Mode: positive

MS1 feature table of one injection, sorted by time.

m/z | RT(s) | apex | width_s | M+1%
592.565 | 897 | 3.8e1 | 2 | -
541.181 | 897 | 1.8e1 | 4 | -
443.325 | 897 | 1.6e1 | 4 | -
486.499 | 897 | 1.1e1 | 6 | -
576.548 | 897 | 3.9e1 | 2 | -
574.534 | 897 | 2.8e1 | 5 | -
656.590 | 897 | 1.9e1 | 10 | -
527.506 | 897 | 1.2e1 | 7 | -
687.645 | 898 | 1.0e1 | 4 | -
524.502 | 898 | 5.0e1 | 10 | -
494.471 | 898 | 4.1e1 | 5 | -
630.581 | 898 | 2.7e1 | 6 | -
583.583 | 898 | 1.8e1 | 5 | -
527.530 | 898 | 1.5e1 | 6 | -
661.646 | 898 | 1.5e1 | 7 | -
413.262 | 898 | 1.4e1 | 6 | -
188.976 | 898 | 1.2e1 | 7 | -
438.410 | 898 | 9.1e0 | 6 | -
538.524 | 899 | 4.3e1 | 10 | -
509.478 | 899 | 2.5e1 | 5 | -
600.537 | 899 | 2.1e1 | 5 | -
313.905 | 899 | 1.7e1 | 4 | -
186.975 | 899 | 4.9e1 | 4 | -
492.450 | 899 | 3.2e1 | 7 | -
518.465 | 899 | 3.0e1 | 8 | -
478.437 | 899 | 2.3e1 | 7 | -
452.415 | 899 | 1.9e1 | 6 | -
516.460 | 899 | 1.9e1 | 5 | -
541.548 | 899 | 1.7e1 | 4 | -
629.562 | 899 | 1.5e1 | 5 | -
684.632 | 899 | 1.4e1 | 4 | -
548.512 | 900 | 4.7e1 | 3 | -
618.585 | 900 | 3.8e1 | 9 | -
526.514 | 900 | 3.5e1 | 9 | -
101.506 | 900 | 2.6e1 | 8 | -
535.500 | 900 | 2.5e1 | 15 | -
521.487 | 900 | 1.9e1 | 4 | -
642.470 | 900 | 1.6e1 | 5 | -
595.599 | 900 | 2.6e1 | 5 | -
659.624 | 900 | 1.7e1 | 6 | -
137.963 | 900 | 1.4e1 | 4 | -
728.692 | 900 | 1.0e1 | 7 | -
644.609 | 901 | 2.2e1 | 4 | -
617.585 | 901 | 1.9e1 | 4 | -
154.963 | 901 | 1.4e1 | 8 | -
663.644 | 901 | 1.3e1 | 5 | -
496.480 | 901 | 5.0e1 | 8 | -
566.554 | 901 | 4.3e1 | 11 | -
101.503 | 901 | 3.1e1 | 4 | -
581.577 | 901 | 2.7e1 | 7 | -
628.559 | 901 | 2.5e1 | 4 | -
569.571 | 901 | 2.4e1 | 5 | -
509.488 | 901 | 2.4e1 | 3 | -
611.616 | 901 | 1.7e1 | 7 | -
505.454 | 901 | 1.3e1 | 4 | -
538.534 | 902 | 5.8e1 | 6 | -
566.561 | 902 | 5.1e1 | 6 | -
620.602 | 902 | 5.0e1 | 9 | -
588.537 | 902 | 3.4e1 | 16 | 57
650.641 | 902 | 2.7e1 | 5 | -
117.958 | 902 | 2.1e1 | 11 | -
714.693 | 902 | 2.0e1 | 4 | -
645.593 | 902 | 1.5e1 | 5 | -
186.978 | 902 | 4.5e1 | 4 | -
546.495 | 902 | 4.5e1 | 11 | -
113.962 | 902 | 1.7e1 | 6 | -
643.557 | 902 | 1.4e1 | 5 | -
102.504 | 902 | 1.2e1 | 3 | -
142.990 | 903 | 3.9e1 | 6 | -
579.556 | 903 | 2.1e1 | 7 | -
507.471 | 903 | 1.9e1 | 8 | -
779.500 | 903 | 1.7e1 | 5 | -
224.988 | 903 | 1.6e1 | 8 | -
594.583 | 903 | 4.2e1 | 6 | -
165.990 | 903 | 3.3e1 | 5 | -
634.610 | 903 | 3.3e1 | 3 | -
586.540 | 903 | 2.4e1 | 4 | -
629.582 | 903 | 1.4e1 | 4 | -
615.550 | 903 | 1.2e1 | 4 | -
178.980 | 903 | 8.1e0 | 5 | -
245.879 | 904 | 3.7e1 | 6 | -
284.908 | 904 | 2.8e1 | 8 | -
113.516 | 904 | 1.8e1 | 6 | -
573.510 | 904 | 1.6e1 | 8 | -
641.576 | 904 | 1.4e1 | 4 | -
338.328 | 904 | 1.0e1 | 4 | -
552.550 | 904 | 5.6e1 | 5 | -
592.578 | 904 | 5.4e1 | 5 | -
527.515 | 904 | 2.3e1 | 5 | -
156.984 | 904 | 2.1e1 | 6 | -
145.954 | 905 | 5.6e1 | 18 | -
605.586 | 905 | 2.7e1 | 5 | -
619.602 | 905 | 2.5e1 | 6 | -
717.682 | 905 | 1.1e1 | 5 | -
636.629 | 905 | 4.2e1 | 5 | -
602.552 | 905 | 3.5e1 | 4 | -
497.480 | 905 | 2.3e1 | 15 | -
505.252 | 905 | 1.4e1 | 5 | -
286.896 | 905 | 1.3e1 | 3 | -
666.659 | 905 | 1.2e1 | 5 | -
